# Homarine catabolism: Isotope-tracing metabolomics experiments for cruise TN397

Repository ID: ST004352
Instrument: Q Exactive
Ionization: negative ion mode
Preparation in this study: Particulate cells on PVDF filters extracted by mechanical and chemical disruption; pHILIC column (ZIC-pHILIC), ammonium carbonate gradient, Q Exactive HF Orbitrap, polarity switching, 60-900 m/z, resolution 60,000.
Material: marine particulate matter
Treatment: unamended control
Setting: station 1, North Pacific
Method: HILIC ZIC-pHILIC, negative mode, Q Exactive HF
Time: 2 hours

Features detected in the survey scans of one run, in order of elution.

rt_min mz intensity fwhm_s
2.12 169.0864 4.3e4 11
2.14 398.2103 1.5e5 15
2.14 193.1078 9.4e4 6
2.15 199.1048 2.5e5 19
2.15 169.0508 6.5e4 21
2.15 121.0591 6.0e4 15
2.17 215.1181 4.2e5 15
2.17 175.0019 8.3e4 4
2.17 221.1546 5.9e4 18
2.17 126.0299 5.6e4 11
2.17 154.0614 4.0e4 10
2.18 179.0345 5.5e4 5
2.20 61.0175 3.7e5 15
2.20 164.8991 5.4e4 6
2.20 146.0463 4.8e4 18
2.21 93.0178 1.8e5 5
2.21 78.9177 5.5e4 27
2.21 80.0243 5.4e4 8
2.21 226.9845 4.0e4 5
2.23 237.1244 4.1e5 32
2.23 74.9896 3.3e5 5
2.23 92.0206 2.3e5 6
2.23 102.0550 1.7e5 77
2.23 61.9981 1.5e5 165
2.23 283.1190 1.3e5 5
2.23 211.0735 5.5e4 15
2.23 124.0022 4.0e4 7
2.24 199.0610 2.2e5 5
2.24 225.1608 1.2e5 7
2.24 227.0925 1.1e5 8
2.24 227.0567 7.4e4 12
2.24 114.9352 6.0e4 5
2.24 145.0862 4.8e4 5
2.26 417.2287 3.0e5 5
2.26 187.0611 1.7e5 6
2.26 143.0704 1.1e5 6
2.26 156.9957 9.4e4 4
2.26 61.0273 9.0e4 22
2.26 203.0933 8.8e4 22
2.26 214.0921 6.1e4 5
2.26 93.0274 4.9e4 15
2.27 117.0547 3.3e5 3
2.27 357.0621 3.2e5 4
2.27 245.0670 3.0e5 4
2.27 129.0548 2.3e5 5
2.27 173.0456 1.5e5 5
2.27 182.0943 1.4e5 5
2.27 216.0891 1.3e5 20
2.27 216.1078 1.2e5 5
2.27 175.0865 1.2e5 5
2.27 365.1973 1.1e5 5
2.27 159.1019 1.1e5 5
2.27 181.0864 1.0e5 4
2.27 188.0574 9.9e4 10
2.27 99.0441 8.4e4 6
2.27 363.1820 8.3e4 4
2.27 174.0968 8.2e4 4
2.27 230.1049 7.9e4 19
2.27 351.1816 7.3e4 4
2.27 193.1047 6.8e4 5
2.27 381.1924 6.7e4 5
2.27 147.0304 6.6e4 41
2.27 173.0890 5.5e4 5
2.27 180.0778 5.4e4 10
2.27 111.0441 5.1e4 9
2.27 127.0391 5.0e4 12
2.27 183.1021 4.9e4 6
2.27 110.0713 4.7e4 12
2.27 159.0303 4.7e4 11
2.29 215.0998 1.7e5 5
2.29 99.0077 1.2e5 4
2.29 112.0394 9.4e4 7
2.30 175.0619 2.8e5 8
2.30 135.0667 2.3e5 58
2.30 200.0940 1.8e5 5
2.30 225.0892 1.8e5 13
2.30 184.0623 1.7e5 8
2.30 117.0199 1.3e5 5
2.30 94.0035 1.3e5 5
2.30 74.9926 9.3e4 16
2.30 174.0666 7.6e4 48
2.30 199.0735 6.8e4 34
2.30 218.1048 6.8e4 7
2.30 149.0825 6.7e4 16
2.30 93.0193 5.7e4 16
2.30 99.0552 5.5e4 7
2.30 132.0195 5.3e4 5
2.30 197.0820 4.7e4 9
2.30 83.0433 4.7e4 15
2.32 100.0029 5.5e4 27
2.32 248.7659 4.0e4 5
2.33 152.9855 5.6e4 13
2.33 80.0106 3.8e4 15
2.35 107.0433 3.7e5 7
2.36 90.9702 9.0e4 14
2.36 61.0368 7.6e4 9
2.36 215.0095 4.7e4 14
2.38 61.0015 2.6e5 5
2.43 228.0697 5.1e4 42
2.43 129.0296 4.6e4 23
2.43 107.0491 4.0e4 11
2.44 143.0349 5.4e4 53
2.44 199.1700 3.9e4 6
2.46 116.9275 3.7e5 181
2.46 112.0142 6.4e4 27
2.46 96.0444 5.4e4 52
2.46 179.0570 4.8e4 14
2.47 124.0037 4.1e4 7
2.49 146.0544 5.2e4 9
2.49 206.0464 4.3e4 9
2.50 84.0272 9.5e4 17
2.50 228.0887 5.3e4 10
2.50 93.0189 4.1e4 9
2.52 61.0267 7.8e4 9
2.52 68.0242 6.0e4 30
2.52 125.0710 4.3e4 23
2.52 311.1693 4.2e4 9
2.52 136.8906 4.1e4 9
2.53 137.0711 5.7e4 17
2.53 154.9978 5.6e4 7
2.53 201.0891 4.3e4 21
2.53 111.0077 4.0e4 8
2.55 146.0715 1.5e5 18
2.55 61.0046 1.2e5 6
2.55 156.0560 7.9e4 17
2.56 94.0287 1.9e5 19
2.56 191.0934 1.1e5 12
2.56 150.0300 6.6e4 37
2.56 121.0590 5.5e4 14
2.58 209.0452 4.6e4 19
2.59 149.0824 5.5e4 11
2.59 200.0573 5.2e4 9
2.59 99.0440 4.2e4 18
2.59 123.0303 4.0e4 7
2.59 126.0299 3.8e4 6
2.61 211.9122 8.0e4 23
2.61 117.0546 4.4e4 17
2.61 108.0444 4.3e4 6
2.62 127.0026 5.2e4 18
2.64 61.0042 8.9e4 7
2.64 203.0933 4.8e4 7
2.64 230.1049 4.3e4 15
2.64 107.0492 4.2e4 5
2.67 114.9352 1.5e5 5
2.70 248.7665 6.5e4 27
2.70 146.9651 5.6e4 40
2.70 199.1700 5.1e4 23
2.70 212.2351 4.5e4 4
2.72 337.9065 9.9e4 11
2.72 116.9334 8.5e4 10
2.72 61.9695 5.0e4 5
2.72 311.1692 4.3e4 11
2.72 78.9177 4.2e4 18
2.72 123.9011 4.1e4 5
2.73 339.9046 4.8e4 7
2.73 227.2019 4.2e4 19
2.75 61.0267 9.5e4 12
2.75 155.0355 5.6e4 22
2.76 94.0035 7.1e4 31
2.76 91.0389 6.0e4 67
2.79 103.0291 4.8e4 7
2.79 178.0616 3.8e4 16
2.81 61.0044 1.2e5 10
2.81 265.1297 6.6e4 19
2.81 157.0114 4.6e4 12
2.81 132.0195 3.9e4 5
2.82 119.0354 5.8e4 26
2.82 206.0464 4.6e4 9
2.84 93.0002 4.3e4 24
2.86 93.0192 4.7e4 28
2.87 117.0195 6.7e4 26
2.87 100.0029 6.7e4 12
2.87 113.0234 5.1e4 15
2.89 126.0300 4.4e4 21
2.92 189.0889 5.9e4 8
2.92 122.0238 5.9e4 35
2.92 134.0544 4.9e4 9
2.92 176.0824 4.7e4 17
2.92 172.9573 3.9e4 8
2.95 80.0242 7.7e4 12
2.95 239.1400 6.7e4 132
2.95 159.0304 5.7e4 5
2.95 131.0435 5.6e4 15
2.95 172.0704 4.5e4 9
2.95 137.0710 3.8e4 9
2.97 86.0236 3.3e5 167
2.97 146.0464 7.4e4 9
2.97 200.0574 5.4e4 12
2.97 178.0728 5.3e4 12
2.97 227.1049 4.6e4 10
2.97 154.0614 4.6e4 8
2.97 230.1048 4.4e4 10
2.97 129.0296 4.0e4 7
2.97 243.0999 3.9e4 5
3.00 121.0590 5.3e4 16
3.01 122.0350 3.8e5 19
3.01 116.0244 2.2e5 20
3.01 213.0890 1.0e5 7
3.01 117.0194 8.4e4 12
3.01 123.0190 7.3e4 12
3.01 201.0890 6.7e4 20
3.01 150.0300 6.5e4 11
3.01 110.0712 6.4e4 12
3.01 112.0394 5.9e4 27
3.01 83.0433 5.5e4 19
3.01 96.0192 5.3e4 10
3.01 158.0351 5.1e4 12
3.01 99.0553 4.9e4 27
3.01 176.0573 4.9e4 11
3.01 125.0711 4.7e4 21
3.01 147.0557 4.5e4 5
3.01 191.0567 4.2e4 12
3.03 61.0271 8.1e4 26
3.03 117.0448 7.8e4 20
3.03 128.0344 6.3e4 21
3.03 68.0242 6.0e4 14
3.03 221.1546 5.5e4 16
3.03 179.0570 5.1e4 5
3.03 152.0822 4.6e4 5
3.03 91.0389 4.2e4 14
3.04 133.9909 6.2e4 16
3.04 117.9276 3.9e4 6
3.06 61.0360 1.1e5 58
3.06 99.0077 5.3e4 16
3.06 115.0139 4.0e4 18
3.09 61.0040 1.2e5 32
3.09 151.0392 5.6e4 10
3.09 215.0096 5.5e4 22
3.09 239.1130 4.3e4 65
3.10 84.0080 2.4e5 410
3.10 114.9352 1.1e5 12
3.10 116.0343 4.3e4 7
3.10 78.9177 4.3e4 13
3.12 125.0347 2.3e5 26
3.12 213.0890 8.1e4 7
3.12 134.0589 5.8e4 41
3.13 206.0463 4.4e4 9
3.17 114.9352 1.1e5 15
3.18 249.9703 2.1e5 250
3.18 61.0035 8.3e4 21
3.18 80.0107 3.9e4 6
3.21 337.9062 6.4e4 18
3.21 199.1701 6.1e4 16
3.23 248.7662 6.1e4 6
3.23 116.9334 5.0e4 31
3.24 136.9904 7.3e4 14
3.26 74.9927 6.4e4 25
3.27 162.0666 4.3e5 7
3.27 96.0556 4.0e5 49
3.27 146.0716 3.5e5 7
3.27 149.0461 3.4e5 7
3.27 144.0558 3.4e5 9
3.27 108.0193 3.2e5 15
3.27 200.0938 3.0e5 5
3.27 121.0398 3.0e5 18
3.27 173.0826 3.0e5 14
3.27 198.0783 2.8e5 10
3.27 189.0778 2.7e5 10
3.27 174.0780 2.6e5 5
3.27 184.0625 2.6e5 4
3.27 135.0555 2.5e5 4
3.27 119.0241 2.5e5 4
3.27 161.0826 2.5e5 10
3.27 123.0667 2.3e5 7
3.27 160.0621 2.3e5 10
3.27 216.0889 2.3e5 4
3.27 148.0621 2.1e5 7
3.27 190.0731 2.0e5 9
3.27 158.0465 2.0e5 5
3.27 213.0889 2.0e5 7
3.27 225.0891 1.9e5 4
3.27 146.0352 1.9e5 4
3.27 110.0431 1.9e5 8
3.27 178.0617 1.8e5 5
3.27 187.0620 1.8e5 9
3.27 179.0568 1.8e5 5
3.27 165.0776 1.8e5 8
3.27 204.0887 1.6e5 4
3.27 188.0935 1.6e5 5
3.27 137.0347 1.5e5 54
3.27 174.0667 1.5e5 6
3.27 176.0822 1.5e5 5
3.27 149.0825 1.5e5 11
3.27 151.0616 1.4e5 7
3.27 125.0710 1.3e5 5
3.27 164.0823 1.3e5 10
3.27 122.0714 1.3e5 9
3.27 228.0889 1.3e5 5
3.27 143.0345 1.2e5 8
3.27 139.0505 1.2e5 11
3.27 201.0779 1.2e5 14
3.27 193.0728 1.1e5 9
3.27 201.0890 1.1e5 9
3.27 196.0624 1.1e5 5
3.27 146.0464 1.1e5 18
3.27 187.0733 1.1e5 7
3.27 188.0574 1.1e5 10
3.27 230.1048 1.0e5 5
3.27 152.0822 1.0e5 5
3.27 211.0736 1.0e5 15
3.27 203.0934 9.6e4 16
3.27 218.1047 9.5e4 7
3.27 227.1048 9.3e4 5
3.27 199.0735 9.1e4 7
3.27 182.0466 8.0e4 6
3.27 154.0614 6.9e4 6
3.27 215.0937 6.6e4 8
3.27 119.0354 6.3e4 7
3.27 249.1781 5.8e4 7
3.27 212.2361 5.8e4 7
3.27 164.0570 5.4e4 7
3.29 208.1102 9.6e4 21
3.29 235.1214 9.6e4 53
3.29 214.0817 8.4e4 14
3.29 200.0575 5.8e4 7
3.29 222.9700 5.2e4 20
3.30 152.0458 1.4e5 9
3.30 93.0277 6.1e4 26
3.30 83.0433 5.8e4 8
3.30 96.0444 4.6e4 11
3.32 98.0237 3.0e5 7
3.32 65.9974 2.9e5 15
3.32 84.0192 2.3e5 25
3.32 112.0506 2.3e5 5
3.32 113.0346 2.0e5 29
3.32 94.0036 1.2e5 5
3.32 140.0457 1.1e5 7
3.32 93.0447 1.1e5 28
3.32 138.0300 1.0e5 30
3.32 137.0460 9.6e4 29
3.32 126.0300 8.0e4 36
3.32 176.0572 7.7e4 10
3.32 80.0243 7.4e4 22
3.32 68.0243 7.2e4 11
3.32 117.9277 3.8e4 16
3.33 128.0344 5.7e4 34
3.35 61.0270 8.6e4 8
3.37 97.0033 5.4e4 10
3.38 238.1277 7.1e4 64
3.38 95.9750 6.8e4 114
3.38 159.0305 5.3e4 12
3.40 221.1544 4.6e4 19
3.41 151.0393 6.2e4 14
3.43 155.0355 8.8e4 20
3.43 61.0363 8.5e4 8
3.45 76.9869 3.8e5 4
3.45 114.9351 8.7e4 5
3.45 101.0346 7.6e4 15
3.48 119.0354 6.7e4 17
3.49 157.0115 5.4e4 26
3.51 336.3278 7.5e4 93
3.51 189.0890 4.2e4 11
3.52 137.0541 4.7e4 6
3.54 61.0361 9.5e4 19
3.54 239.1130 5.1e4 33
3.54 176.0573 4.3e4 10
3.55 170.9963 8.8e4 37
3.55 242.1046 4.1e4 7
3.57 213.0889 9.7e4 7
3.58 142.0402 8.5e4 32
3.58 68.0243 6.5e4 8
3.58 122.0544 5.2e4 7
3.58 147.0556 4.4e4 7
3.58 90.9702 4.0e4 10
3.58 226.9701 3.8e4 5
3.60 160.9717 6.6e4 9
3.60 96.0193 5.5e4 28
3.61 230.1049 4.4e4 14
3.61 164.0571 4.4e4 11
3.63 110.9747 1.8e5 14
3.63 150.0301 5.2e4 10
3.63 205.0729 5.1e4 8
3.63 93.0196 4.6e4 22
3.63 237.0894 4.5e4 10
3.63 164.0652 4.2e4 13
3.64 82.0480 4.5e4 11
3.64 83.0433 4.4e4 19
3.66 214.0805 1.1e5 19
3.66 84.9501 1.0e5 9
3.66 114.9352 7.2e4 13
3.66 80.0107 3.9e4 6
3.68 122.0238 8.7e4 24
3.68 115.0139 4.2e4 19
3.68 124.0147 4.1e4 12
3.69 117.9277 4.4e4 12
3.71 82.9530 2.8e5 9
3.71 82.9599 5.5e4 8
3.71 116.9334 4.7e4 6
3.71 311.1692 4.2e4 6
3.72 99.0553 5.0e4 32
3.72 337.9063 3.8e4 6
3.77 114.9352 8.2e4 8
3.77 208.1101 4.8e4 11
3.78 103.0390 2.5e5 29
3.78 155.0012 1.1e5 10
3.78 119.0354 6.4e4 14
3.78 227.2018 4.3e4 15
3.80 139.0616 6.2e4 7
3.80 176.0572 5.7e4 16
3.80 237.0893 5.4e4 10
